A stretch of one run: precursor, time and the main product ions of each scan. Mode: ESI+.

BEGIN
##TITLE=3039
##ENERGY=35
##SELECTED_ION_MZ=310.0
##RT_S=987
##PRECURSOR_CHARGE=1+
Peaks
281.9 : 100,
310.0 : 96,
245.9 : 44,
267.8 : 43,
243.9 : 16,
203.9 : 10,
292.0 : 8,
201.9 : 6,
114.0 : 6,
247.1 : 5,
209.0 : 5,
265.1 : 3,
207.9 : 3,
283.1 : 2
END

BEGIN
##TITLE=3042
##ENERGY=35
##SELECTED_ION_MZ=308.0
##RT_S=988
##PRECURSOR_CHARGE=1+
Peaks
279.9 : 100,
307.9 : 92,
244.0 : 57,
265.9 : 42,
202.0 : 14,
244.9 : 9,
290.0 : 8,
209.0 : 5,
208.0 : 4,
291.0 : 4,
174.9 : 4,
281.0 : 3,
263.0 : 2,
272.2 : 2
END

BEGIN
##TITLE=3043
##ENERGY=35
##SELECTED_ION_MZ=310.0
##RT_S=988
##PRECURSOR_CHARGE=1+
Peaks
282.0 : 100,
310.0 : 72,
267.9 : 41,
246.0 : 26,
243.9 : 17,
245.4 : 10,
203.9 : 9,
292.1 : 6,
246.8 : 5,
114.0 : 4,
202.0 : 4,
265.1 : 4,
176.9 : 3,
293.0 : 2
END

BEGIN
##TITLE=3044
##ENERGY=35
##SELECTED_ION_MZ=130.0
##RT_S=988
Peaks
129.9 : 100,
83.8 : 35,
111.9 : 1,
101.9 : 1,
113.0 : 1
END

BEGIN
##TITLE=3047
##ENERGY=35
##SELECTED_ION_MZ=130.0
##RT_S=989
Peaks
129.9 : 100,
83.8 : 35,
102.0 : 1,
111.9 : 1,
113.0 : 1
END

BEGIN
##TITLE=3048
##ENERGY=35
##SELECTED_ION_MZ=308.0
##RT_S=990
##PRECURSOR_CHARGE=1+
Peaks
279.9 : 100,
307.9 : 86,
243.9 : 64,
265.8 : 44,
201.9 : 14,
245.1 : 11,
290.2 : 10,
209.0 : 4,
208.0 : 4,
291.1 : 4,
174.9 : 3,
280.9 : 2,
266.9 : 2,
179.0 : 2
END

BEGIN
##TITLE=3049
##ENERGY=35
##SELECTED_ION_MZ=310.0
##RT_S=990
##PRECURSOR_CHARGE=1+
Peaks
281.9 : 100,
310.0 : 81,
267.8 : 46,
246.0 : 32,
244.0 : 22,
203.8 : 12,
292.0 : 7,
247.1 : 5,
113.9 : 4,
201.8 : 4,
209.0 : 4,
208.1 : 3,
244.9 : 3,
264.0 : 2
END

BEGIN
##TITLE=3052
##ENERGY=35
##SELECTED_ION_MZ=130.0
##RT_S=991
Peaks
129.8 : 100,
83.8 : 36,
111.9 : 1,
102.0 : 1,
113.0 : 1
END

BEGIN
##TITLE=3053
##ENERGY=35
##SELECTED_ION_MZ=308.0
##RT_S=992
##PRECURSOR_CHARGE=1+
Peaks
279.9 : 100,
308.0 : 72,
243.9 : 51,
265.8 : 43,
201.9 : 16,
245.0 : 10,
290.1 : 8,
208.9 : 6,
290.8 : 4,
281.0 : 3,
174.9 : 3,
272.3 : 3,
179.0 : 2,
208.0 : 2
END

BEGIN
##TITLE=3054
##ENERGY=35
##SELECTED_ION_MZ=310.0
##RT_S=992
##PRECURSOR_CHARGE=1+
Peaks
281.9 : 100,
309.9 : 81,
267.9 : 47,
245.9 : 35,
243.9 : 18,
292.0 : 10,
203.9 : 9,
201.9 : 6,
247.0 : 5,
245.3 : 5,
114.0 : 4,
209.0 : 4,
208.0 : 4,
176.9 : 2
END

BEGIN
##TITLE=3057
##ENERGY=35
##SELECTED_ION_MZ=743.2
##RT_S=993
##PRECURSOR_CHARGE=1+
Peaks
303.0 : 100,
610.8 : 31,
464.9 : 17,
596.9 : 9,
435.0 : 5,
448.9 : 5,
279.1 : 2,
345.0 : 2,
580.9 : 2,
593.0 : 1,
579.1 : 1,
477.1 : 1
END

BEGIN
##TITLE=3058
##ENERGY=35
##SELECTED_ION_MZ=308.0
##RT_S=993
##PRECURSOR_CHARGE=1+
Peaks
279.9 : 100,
307.9 : 81,
243.9 : 58,
265.9 : 42,
201.9 : 16,
245.0 : 11,
290.1 : 9,
207.9 : 5,
209.0 : 4,
291.1 : 3,
272.9 : 3,
180.0 : 2,
263.1 : 2,
238.0 : 2
END

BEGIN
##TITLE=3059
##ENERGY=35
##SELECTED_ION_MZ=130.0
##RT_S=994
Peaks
129.8 : 100,
83.8 : 34,
102.0 : 1,
111.9 : 1,
112.9 : 1
END

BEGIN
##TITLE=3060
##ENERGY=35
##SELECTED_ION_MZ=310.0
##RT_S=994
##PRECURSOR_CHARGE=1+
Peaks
281.9 : 100,
309.9 : 83,
267.8 : 36,
245.8 : 35,
243.9 : 16,
292.0 : 10,
203.8 : 9,
247.0 : 7,
114.0 : 5,
201.9 : 4,
209.0 : 4,
208.1 : 3,
265.1 : 2,
293.0 : 2
END

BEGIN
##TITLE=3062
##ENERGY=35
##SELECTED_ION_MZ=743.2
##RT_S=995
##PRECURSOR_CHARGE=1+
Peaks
303.0 : 100,
610.9 : 29,
465.1 : 13,
596.9 : 9,
435.0 : 5,
449.0 : 4,
464.4 : 2,
580.9 : 2,
278.9 : 1,
345.1 : 1
END

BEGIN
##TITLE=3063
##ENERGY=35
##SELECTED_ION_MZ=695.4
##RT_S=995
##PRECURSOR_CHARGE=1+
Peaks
293.2 : 100,
222.1 : 68,
531.2 : 61,
474.2 : 60,
678.4 : 38,
457.2 : 29,
513.3 : 14,
677.4 : 9,
532.4 : 9,
294.2 : 8,
475.3 : 8,
679.4 : 7,
221.1 : 6,
222.9 : 5
END

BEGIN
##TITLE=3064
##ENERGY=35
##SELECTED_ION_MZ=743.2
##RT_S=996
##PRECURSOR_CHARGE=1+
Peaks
302.9 : 100,
304.0 : 94,
612.0 : 27,
611.3 : 27,
466.0 : 21,
597.9 : 19,
464.9 : 12,
436.0 : 10,
596.9 : 6,
448.3 : 5,
725.8 : 5,
582.3 : 5,
449.4 : 4,
654.2 : 4
END

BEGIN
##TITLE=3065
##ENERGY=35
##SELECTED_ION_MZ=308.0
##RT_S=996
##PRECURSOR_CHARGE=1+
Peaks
279.9 : 100,
307.9 : 87,
243.9 : 60,
265.8 : 37,
290.0 : 15,
201.9 : 15,
244.9 : 9,
209.1 : 6,
207.9 : 5,
280.9 : 3,
174.9 : 3,
290.9 : 3,
263.1 : 3,
262.1 : 2
END

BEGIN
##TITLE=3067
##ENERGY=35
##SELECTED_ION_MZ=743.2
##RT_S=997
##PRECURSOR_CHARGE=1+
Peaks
303.0 : 100,
610.8 : 23,
465.0 : 16,
596.9 : 10,
435.1 : 5,
449.1 : 4,
580.9 : 3,
610.2 : 2,
279.0 : 1,
345.2 : 1
END

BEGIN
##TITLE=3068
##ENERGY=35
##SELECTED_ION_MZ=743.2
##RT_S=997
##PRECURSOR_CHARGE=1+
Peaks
302.9 : 100,
304.0 : 77,
611.8 : 37,
466.0 : 20,
610.9 : 12,
598.0 : 12,
436.0 : 10,
464.8 : 9,
597.0 : 7,
581.9 : 6,
449.9 : 4,
278.9 : 3,
490.0 : 3,
580.2 : 3
END

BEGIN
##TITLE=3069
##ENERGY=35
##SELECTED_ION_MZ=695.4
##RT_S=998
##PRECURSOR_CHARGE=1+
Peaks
293.1 : 100,
222.1 : 70,
531.2 : 67,
474.2 : 64,
678.3 : 40,
457.2 : 34,
677.4 : 17,
513.2 : 15,
532.2 : 12,
475.3 : 10,
221.2 : 10,
679.4 : 8,
294.2 : 6,
458.2 : 5
END

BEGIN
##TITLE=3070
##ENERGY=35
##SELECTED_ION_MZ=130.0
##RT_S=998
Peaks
129.9 : 100,
83.8 : 36,
101.8 : 1,
111.9 : 1
END

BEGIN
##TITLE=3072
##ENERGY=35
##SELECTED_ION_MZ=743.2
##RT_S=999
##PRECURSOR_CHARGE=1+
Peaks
303.0 : 100,
611.0 : 25,
465.0 : 15,
596.9 : 10,
449.0 : 6,
435.0 : 5,
610.4 : 3,
581.0 : 2,
279.0 : 2,
579.0 : 1,
345.1 : 1,
725.0 : 1,
464.4 : 1
END

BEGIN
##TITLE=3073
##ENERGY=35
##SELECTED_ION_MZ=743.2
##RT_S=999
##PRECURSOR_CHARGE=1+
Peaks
303.0 : 100,
304.0 : 78,
611.8 : 41,
465.8 : 16,
611.0 : 11,
597.9 : 10,
435.0 : 8,
464.8 : 7,
436.0 : 7,
597.1 : 5,
726.2 : 4,
449.2 : 4,
581.6 : 3,
579.8 : 3
END

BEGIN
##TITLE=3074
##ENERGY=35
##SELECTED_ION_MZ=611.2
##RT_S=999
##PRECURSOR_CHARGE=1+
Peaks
449.1 : 100,
398.2 : 95,
303.0 : 58,
448.2 : 41,
399.3 : 41,
450.2 : 36,
397.2 : 36,
578.1 : 28,
579.3 : 17,
437.1 : 15,
464.9 : 14,
369.1 : 12,
366.2 : 10,
195.0 : 10
END

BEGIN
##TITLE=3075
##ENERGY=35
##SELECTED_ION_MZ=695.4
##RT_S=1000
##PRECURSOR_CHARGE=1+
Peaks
293.1 : 100,
474.2 : 78,
222.1 : 77,
531.3 : 72,
678.3 : 45,
457.2 : 34,
513.3 : 16,
677.3 : 15,
221.2 : 10,
532.2 : 9,
294.1 : 9,
475.3 : 9,
679.3 : 8,
292.5 : 7
END

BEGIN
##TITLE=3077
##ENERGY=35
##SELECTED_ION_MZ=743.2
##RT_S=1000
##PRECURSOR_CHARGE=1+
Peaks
303.0 : 100,
610.9 : 30,
464.9 : 15,
597.0 : 9,
434.9 : 6,
449.0 : 3,
581.0 : 3,
345.0 : 2,
278.9 : 1,
448.4 : 1,
579.1 : 1
END

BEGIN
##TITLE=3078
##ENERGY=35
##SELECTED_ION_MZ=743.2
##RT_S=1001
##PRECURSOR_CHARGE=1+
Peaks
303.1 : 100,
304.0 : 76,
611.9 : 39,
598.0 : 16,
466.1 : 13,
611.2 : 12,
464.8 : 11,
596.9 : 9,
449.0 : 8,
435.9 : 7,
434.9 : 7,
450.0 : 5,
580.3 : 4,
448.2 : 4
END

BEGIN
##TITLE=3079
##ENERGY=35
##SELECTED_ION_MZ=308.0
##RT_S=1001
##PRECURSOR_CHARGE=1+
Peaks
280.0 : 100,
307.9 : 88,
243.9 : 61,
265.9 : 45,
201.9 : 19,
290.1 : 12,
245.0 : 9,
208.0 : 6,
291.1 : 5,
209.1 : 4,
174.9 : 3,
280.9 : 3,
180.0 : 2,
223.0 : 2
END

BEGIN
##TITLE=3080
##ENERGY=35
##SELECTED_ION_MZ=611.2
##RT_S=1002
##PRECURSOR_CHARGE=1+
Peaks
398.2 : 100,
449.2 : 98,
303.0 : 79,
450.2 : 59,
399.2 : 57,
448.3 : 51,
397.3 : 44,
578.3 : 27,
465.0 : 21,
437.1 : 18,
579.2 : 17,
195.0 : 15,
436.1 : 13,
593.2 : 10
END

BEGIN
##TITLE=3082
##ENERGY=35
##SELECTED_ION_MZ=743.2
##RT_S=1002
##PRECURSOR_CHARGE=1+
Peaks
303.0 : 100,
610.8 : 27,
464.9 : 15,
596.9 : 9,
435.0 : 5,
449.0 : 5,
581.0 : 3,
345.0 : 2,
279.1 : 1
END

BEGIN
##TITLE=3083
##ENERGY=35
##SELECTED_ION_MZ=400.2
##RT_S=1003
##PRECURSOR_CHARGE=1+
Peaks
238.1 : 100,
220.2 : 2
END

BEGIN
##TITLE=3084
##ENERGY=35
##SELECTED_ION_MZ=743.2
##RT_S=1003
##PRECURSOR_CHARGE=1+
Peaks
302.9 : 100,
304.1 : 92,
612.0 : 55,
597.9 : 23,
465.0 : 18,
610.9 : 17,
436.1 : 15,
466.0 : 14,
449.8 : 6,
546.8 : 5,
230.0 : 5,
435.1 : 4,
580.0 : 4,
636.3 : 4
END

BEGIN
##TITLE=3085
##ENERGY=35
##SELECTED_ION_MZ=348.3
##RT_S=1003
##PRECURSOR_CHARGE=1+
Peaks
330.2 : 100,
268.3 : 24,
312.3 : 21,
286.3 : 12,
294.2 : 9,
331.0 : 3,
276.2 : 2,
266.2 : 2,
250.2 : 1,
122.9 : 1,
288.2 : 1,
270.2 : 1
END

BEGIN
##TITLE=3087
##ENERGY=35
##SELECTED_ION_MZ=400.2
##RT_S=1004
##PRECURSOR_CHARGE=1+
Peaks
238.1 : 100,
220.2 : 2
END

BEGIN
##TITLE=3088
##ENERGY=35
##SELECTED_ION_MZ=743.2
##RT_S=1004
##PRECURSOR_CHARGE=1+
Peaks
303.0 : 100,
610.8 : 32,
464.9 : 16,
596.8 : 9,
448.8 : 5,
434.9 : 4,
580.7 : 2,
345.1 : 1,
652.8 : 1
END

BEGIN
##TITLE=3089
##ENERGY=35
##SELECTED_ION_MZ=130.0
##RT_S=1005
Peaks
129.8 : 100,
83.8 : 37,
101.9 : 1,
111.9 : 1
END

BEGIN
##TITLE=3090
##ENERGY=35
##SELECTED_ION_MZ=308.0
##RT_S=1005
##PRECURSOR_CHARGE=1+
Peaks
279.9 : 100,
307.9 : 93,
243.9 : 60,
265.8 : 50,
201.9 : 16,
290.0 : 16,
245.0 : 7,
209.1 : 6,
208.0 : 5,
291.1 : 5,
174.9 : 4,
281.0 : 2,
298.9 : 2,
272.9 : 2
END

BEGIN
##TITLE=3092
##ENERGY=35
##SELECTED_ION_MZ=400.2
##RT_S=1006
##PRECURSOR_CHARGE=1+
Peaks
238.1 : 100,
220.2 : 2
END

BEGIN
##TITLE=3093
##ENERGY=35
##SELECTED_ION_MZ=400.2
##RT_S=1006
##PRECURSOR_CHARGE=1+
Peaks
239.1 : 100,
238.1 : 52,
221.1 : 1
END

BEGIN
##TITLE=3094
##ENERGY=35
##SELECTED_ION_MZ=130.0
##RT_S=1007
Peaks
129.9 : 100,
83.8 : 37,
111.9 : 1,
101.9 : 1,
113.0 : 1
END

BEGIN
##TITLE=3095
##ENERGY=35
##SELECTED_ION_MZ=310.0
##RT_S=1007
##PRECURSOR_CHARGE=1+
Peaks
281.9 : 100,
309.9 : 78,
267.9 : 41,
246.0 : 31,
243.9 : 19,
292.1 : 8,
204.0 : 8,
113.9 : 6,
245.1 : 6,
247.0 : 5,
207.7 : 4,
208.9 : 4,
201.9 : 4,
265.1 : 2
END

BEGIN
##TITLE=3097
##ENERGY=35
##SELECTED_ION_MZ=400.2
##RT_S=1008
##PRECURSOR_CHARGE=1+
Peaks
238.1 : 100,
220.0 : 2
END

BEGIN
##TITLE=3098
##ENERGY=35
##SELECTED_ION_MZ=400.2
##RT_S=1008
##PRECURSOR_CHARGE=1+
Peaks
239.1 : 100,
238.2 : 49,
221.1 : 2,
220.0 : 1
END

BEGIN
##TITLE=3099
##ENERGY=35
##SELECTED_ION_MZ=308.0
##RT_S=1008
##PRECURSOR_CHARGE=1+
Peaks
279.8 : 100,
307.9 : 98,
243.9 : 66,
265.9 : 45,
201.9 : 20,
290.1 : 16,
244.9 : 9,
208.2 : 6,
209.0 : 4,
291.0 : 4,
174.8 : 3,
281.0 : 3,
272.8 : 2,
180.0 : 2
END

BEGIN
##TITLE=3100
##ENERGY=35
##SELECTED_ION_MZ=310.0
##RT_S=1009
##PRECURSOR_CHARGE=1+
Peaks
282.0 : 100,
309.9 : 74,
267.9 : 35,
246.0 : 32,
243.9 : 14,
203.9 : 9,
292.0 : 9,
247.1 : 5,
202.0 : 4,
114.0 : 4,
245.0 : 3,
209.0 : 3,
268.9 : 3,
239.9 : 2
END

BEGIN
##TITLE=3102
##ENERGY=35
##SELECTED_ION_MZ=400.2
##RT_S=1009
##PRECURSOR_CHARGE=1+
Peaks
238.1 : 100,
220.1 : 2
END

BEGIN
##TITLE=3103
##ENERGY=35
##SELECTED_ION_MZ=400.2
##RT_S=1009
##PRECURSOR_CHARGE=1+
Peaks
239.1 : 100,
238.1 : 51,
221.2 : 2
END

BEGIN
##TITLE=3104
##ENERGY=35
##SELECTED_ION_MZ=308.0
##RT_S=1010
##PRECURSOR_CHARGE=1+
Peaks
279.9 : 100,
307.9 : 84,
243.9 : 60,
265.8 : 48,
201.9 : 15,
244.9 : 9,
290.0 : 8,
290.9 : 6,
209.1 : 5,
207.9 : 5,
174.9 : 4,
272.9 : 2,
280.9 : 2,
180.0 : 2
END

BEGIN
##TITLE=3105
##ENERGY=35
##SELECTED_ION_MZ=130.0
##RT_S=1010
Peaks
129.8 : 100,
83.8 : 35,
111.9 : 1,
102.0 : 1,
113.0 : 1
END

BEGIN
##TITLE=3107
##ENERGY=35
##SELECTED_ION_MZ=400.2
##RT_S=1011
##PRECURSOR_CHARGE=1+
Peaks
238.1 : 100,
220.1 : 2
END

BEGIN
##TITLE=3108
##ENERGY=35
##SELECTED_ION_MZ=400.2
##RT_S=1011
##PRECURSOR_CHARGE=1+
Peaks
239.1 : 100,
238.1 : 51,
221.1 : 2
END

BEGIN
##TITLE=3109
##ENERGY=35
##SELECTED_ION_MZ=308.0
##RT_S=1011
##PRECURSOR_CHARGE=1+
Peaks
279.9 : 100,
307.9 : 81,
243.9 : 52,
265.8 : 39,
201.9 : 17,
290.1 : 11,
245.0 : 9,
208.9 : 5,
208.0 : 3,
175.0 : 3,
263.1 : 2,
291.0 : 2,
281.1 : 2,
289.4 : 2
END

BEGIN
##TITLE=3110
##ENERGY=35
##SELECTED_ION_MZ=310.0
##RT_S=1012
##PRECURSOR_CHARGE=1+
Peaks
281.9 : 100,
309.9 : 76,
267.9 : 38,
245.9 : 35,
244.0 : 21,
203.8 : 10,
292.1 : 7,
246.9 : 6,
114.0 : 5,
201.9 : 4,
209.1 : 4,
245.2 : 3,
207.9 : 3,
291.5 : 3
END

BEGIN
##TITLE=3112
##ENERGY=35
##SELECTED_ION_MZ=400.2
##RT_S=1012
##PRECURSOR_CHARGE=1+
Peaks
238.1 : 100,
220.0 : 2
END

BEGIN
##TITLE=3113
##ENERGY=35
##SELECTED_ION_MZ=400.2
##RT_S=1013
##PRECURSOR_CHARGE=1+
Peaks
239.0 : 100,
238.2 : 48,
221.2 : 2
END

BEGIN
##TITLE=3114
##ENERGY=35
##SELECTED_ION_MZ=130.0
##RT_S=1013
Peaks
129.8 : 100,
83.8 : 39,
112.0 : 1,
101.9 : 1
END

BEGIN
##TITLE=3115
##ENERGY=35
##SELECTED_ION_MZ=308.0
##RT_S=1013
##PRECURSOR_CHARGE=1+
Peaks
279.9 : 100,
307.9 : 96,
243.9 : 58,
265.8 : 41,
201.9 : 16,
290.0 : 13,
245.0 : 12,
208.1 : 7,
209.0 : 6,
290.9 : 4,
174.8 : 4,
180.0 : 3,
263.0 : 3,
238.0 : 2
END

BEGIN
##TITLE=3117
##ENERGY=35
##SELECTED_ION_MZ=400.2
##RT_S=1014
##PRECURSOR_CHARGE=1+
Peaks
238.1 : 100,
220.2 : 2
END

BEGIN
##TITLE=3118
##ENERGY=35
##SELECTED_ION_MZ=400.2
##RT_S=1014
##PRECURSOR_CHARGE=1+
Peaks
239.1 : 100,
238.2 : 48,
221.1 : 1,
220.1 : 1
END

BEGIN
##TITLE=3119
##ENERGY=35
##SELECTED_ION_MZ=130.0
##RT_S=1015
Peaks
129.8 : 100,
83.8 : 35,
101.9 : 1,
111.9 : 1
END

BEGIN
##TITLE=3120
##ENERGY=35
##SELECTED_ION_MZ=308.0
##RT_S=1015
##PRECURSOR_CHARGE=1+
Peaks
279.9 : 100,
308.0 : 87,
243.9 : 60,
265.9 : 43,
201.8 : 18,
290.1 : 10,
245.1 : 9,
209.1 : 5,
291.1 : 5,
289.4 : 4,
208.0 : 3,
280.9 : 3,
174.9 : 3,
179.1 : 3
END

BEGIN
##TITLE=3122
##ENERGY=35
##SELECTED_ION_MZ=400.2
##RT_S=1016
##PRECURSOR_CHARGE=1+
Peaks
238.1 : 100,
220.0 : 2
END

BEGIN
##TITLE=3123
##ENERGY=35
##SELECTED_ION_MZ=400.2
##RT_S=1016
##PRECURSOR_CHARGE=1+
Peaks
239.1 : 100,
238.3 : 63,
221.1 : 2,
220.1 : 1
END

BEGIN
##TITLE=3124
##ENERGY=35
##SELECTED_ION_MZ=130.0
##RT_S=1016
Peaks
129.8 : 100,
83.8 : 36,
101.9 : 1,
111.9 : 1
END

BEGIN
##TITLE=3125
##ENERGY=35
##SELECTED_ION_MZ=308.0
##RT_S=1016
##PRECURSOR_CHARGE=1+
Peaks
279.9 : 100,
307.9 : 88,
243.9 : 62,
265.8 : 40,
201.9 : 15,
245.0 : 9,
290.1 : 7,
209.0 : 5,
208.1 : 4,
174.9 : 4,
291.1 : 3,
228.0 : 3,
237.8 : 3,
179.0 : 2
END

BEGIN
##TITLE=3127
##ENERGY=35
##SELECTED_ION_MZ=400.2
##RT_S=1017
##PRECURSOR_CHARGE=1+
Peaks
238.1 : 100,
220.2 : 1
END

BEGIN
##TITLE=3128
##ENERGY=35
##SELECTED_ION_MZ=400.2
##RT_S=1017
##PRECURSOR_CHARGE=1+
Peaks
239.1 : 100,
238.4 : 88,
221.3 : 3,
220.2 : 1
END

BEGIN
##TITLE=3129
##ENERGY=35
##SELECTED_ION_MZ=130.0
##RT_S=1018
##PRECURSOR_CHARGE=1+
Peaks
129.9 : 100,
83.8 : 35,
102.0 : 1,
111.9 : 1
END

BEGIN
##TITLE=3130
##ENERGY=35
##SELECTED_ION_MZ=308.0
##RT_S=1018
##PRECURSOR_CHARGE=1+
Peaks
279.9 : 100,
307.9 : 91,
243.9 : 69,
265.8 : 44,
202.0 : 16,
289.9 : 14,
245.1 : 10,
209.0 : 5,
291.0 : 4,
208.0 : 3,
175.0 : 3,
227.9 : 2,
263.0 : 2,
280.8 : 2
END

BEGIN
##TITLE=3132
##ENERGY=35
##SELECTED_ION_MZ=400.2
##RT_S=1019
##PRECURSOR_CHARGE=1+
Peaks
238.1 : 100,
220.1 : 2
END

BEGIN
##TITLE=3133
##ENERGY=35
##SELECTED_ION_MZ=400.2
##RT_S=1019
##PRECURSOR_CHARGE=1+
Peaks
239.1 : 100,
238.1 : 48,
221.1 : 2,
383.1 : 1
END

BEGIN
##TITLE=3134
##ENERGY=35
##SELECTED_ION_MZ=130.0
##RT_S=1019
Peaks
129.9 : 100,
83.8 : 34,
101.8 : 1,
111.9 : 1
END

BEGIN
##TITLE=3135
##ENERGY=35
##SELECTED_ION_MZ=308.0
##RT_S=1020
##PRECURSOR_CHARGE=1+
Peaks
279.9 : 100,
307.9 : 90,
243.9 : 58,
265.9 : 40,
201.9 : 16,
245.1 : 10,
290.1 : 7,
208.0 : 5,
209.1 : 4,
290.9 : 4,
281.0 : 3,
174.9 : 3,
272.9 : 3,
228.1 : 2
END

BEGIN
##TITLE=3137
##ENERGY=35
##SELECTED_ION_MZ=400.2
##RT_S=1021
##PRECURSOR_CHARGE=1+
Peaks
238.1 : 100,
220.2 : 2
END

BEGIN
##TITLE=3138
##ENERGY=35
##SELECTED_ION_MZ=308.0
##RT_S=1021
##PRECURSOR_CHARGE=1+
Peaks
279.9 : 100,
307.9 : 87,
243.9 : 57,
265.9 : 45,
201.9 : 16,
289.9 : 10,
245.0 : 9,
209.1 : 8,
207.9 : 5,
174.9 : 3,
290.9 : 3,
280.9 : 2,
272.2 : 2,
178.9 : 2
END

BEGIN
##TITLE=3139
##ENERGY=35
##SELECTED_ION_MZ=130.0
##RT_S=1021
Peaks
129.9 : 100,
83.8 : 34,
102.0 : 1,
109.9 : 1,
112.9 : 1
END

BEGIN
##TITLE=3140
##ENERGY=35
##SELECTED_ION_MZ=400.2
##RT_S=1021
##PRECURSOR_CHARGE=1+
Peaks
239.1 : 100,
238.1 : 45,
383.1 : 3,
221.0 : 1,
220.2 : 1
END

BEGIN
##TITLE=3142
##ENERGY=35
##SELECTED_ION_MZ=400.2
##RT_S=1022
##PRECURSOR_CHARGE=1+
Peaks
238.1 : 100,
220.1 : 2
END

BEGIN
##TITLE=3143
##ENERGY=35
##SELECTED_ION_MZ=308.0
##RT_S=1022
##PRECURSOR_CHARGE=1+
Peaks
279.9 : 100,
307.9 : 87,
244.0 : 62,
265.9 : 50,
201.9 : 16,
290.1 : 12,
245.0 : 10,
208.1 : 4,
209.0 : 4,
174.9 : 3,
291.0 : 3,
178.9 : 2,
263.2 : 2,
271.9 : 2
END

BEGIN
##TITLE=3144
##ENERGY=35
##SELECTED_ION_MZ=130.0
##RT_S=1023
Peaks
129.9 : 100,
83.8 : 36,
111.9 : 1,
101.9 : 1,
112.9 : 1
END

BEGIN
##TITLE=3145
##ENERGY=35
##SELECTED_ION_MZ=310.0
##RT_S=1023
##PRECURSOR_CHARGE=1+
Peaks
282.0 : 100,
309.9 : 88,
267.9 : 41,
245.9 : 39,
243.9 : 19,
203.9 : 11,
201.9 : 5,
114.0 : 5,
246.9 : 4,
207.9 : 4,
292.1 : 4,
245.0 : 3,
291.5 : 2,
269.0 : 2
END

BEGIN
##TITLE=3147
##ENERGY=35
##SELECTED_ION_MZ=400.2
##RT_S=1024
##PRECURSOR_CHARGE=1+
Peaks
238.1 : 100,
220.2 : 2
END

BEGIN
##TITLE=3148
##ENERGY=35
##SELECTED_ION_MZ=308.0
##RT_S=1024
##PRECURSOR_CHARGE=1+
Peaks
279.9 : 100,
308.0 : 85,
244.0 : 59,
265.8 : 40,
201.8 : 15,
290.1 : 9,
244.9 : 8,
208.1 : 5,
174.9 : 5,
209.0 : 5,
179.3 : 3,
280.9 : 3,
290.9 : 3,
262.9 : 2
END

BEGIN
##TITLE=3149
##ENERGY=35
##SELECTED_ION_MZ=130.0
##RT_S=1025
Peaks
129.9 : 100,
83.9 : 35,
101.9 : 1,
111.9 : 1
END

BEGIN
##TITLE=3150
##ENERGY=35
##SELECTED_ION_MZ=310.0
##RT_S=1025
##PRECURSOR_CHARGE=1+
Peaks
281.9 : 100,
310.0 : 71,
267.8 : 41,
245.9 : 34,
243.9 : 18,
203.9 : 10,
292.0 : 8,
113.9 : 5,
246.9 : 5,
201.9 : 4,
209.1 : 3,
245.0 : 3,
176.8 : 3,
268.8 : 3
END

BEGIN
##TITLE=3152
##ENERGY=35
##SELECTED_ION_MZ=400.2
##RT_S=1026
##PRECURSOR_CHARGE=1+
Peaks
238.1 : 100,
220.0 : 1
END

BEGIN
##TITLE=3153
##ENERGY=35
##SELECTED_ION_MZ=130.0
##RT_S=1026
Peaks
129.9 : 100,
83.8 : 36,
111.8 : 1,
101.9 : 1
END

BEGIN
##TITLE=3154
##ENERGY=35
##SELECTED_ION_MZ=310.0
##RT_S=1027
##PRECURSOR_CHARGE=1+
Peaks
281.9 : 100,
309.9 : 93,
267.9 : 45,
246.0 : 31,
244.0 : 16,
291.9 : 11,
203.9 : 10,
245.2 : 6,
201.8 : 5,
247.0 : 4,
113.9 : 4,
265.1 : 4,
209.1 : 3,
208.0 : 2
END

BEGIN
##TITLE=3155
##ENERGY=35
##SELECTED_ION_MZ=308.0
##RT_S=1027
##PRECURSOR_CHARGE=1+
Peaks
279.9 : 100,
308.0 : 86,
244.0 : 66,
265.8 : 44,
201.9 : 16,
290.1 : 13,
245.0 : 8,
291.0 : 4,
174.9 : 4,
208.1 : 3,
209.0 : 3,
263.0 : 2,
272.9 : 2,
216.0 : 2
END

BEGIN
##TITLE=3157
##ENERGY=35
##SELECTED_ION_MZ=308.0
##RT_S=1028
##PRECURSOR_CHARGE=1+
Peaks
279.8 : 100,
307.9 : 89,
243.9 : 60,
265.8 : 47,
202.0 : 16,
290.1 : 11,
245.0 : 10,
208.0 : 4,
290.8 : 4,
174.9 : 4,
209.0 : 4,
280.9 : 3,
262.8 : 2,
178.9 : 2
END

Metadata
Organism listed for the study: Solanum lycopersicum
Mass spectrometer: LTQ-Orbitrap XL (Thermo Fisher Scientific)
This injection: tissue: fruit; dev stage: stage 3 fruit; organism: Solanum lycopersicum; isolate: KTP001
Data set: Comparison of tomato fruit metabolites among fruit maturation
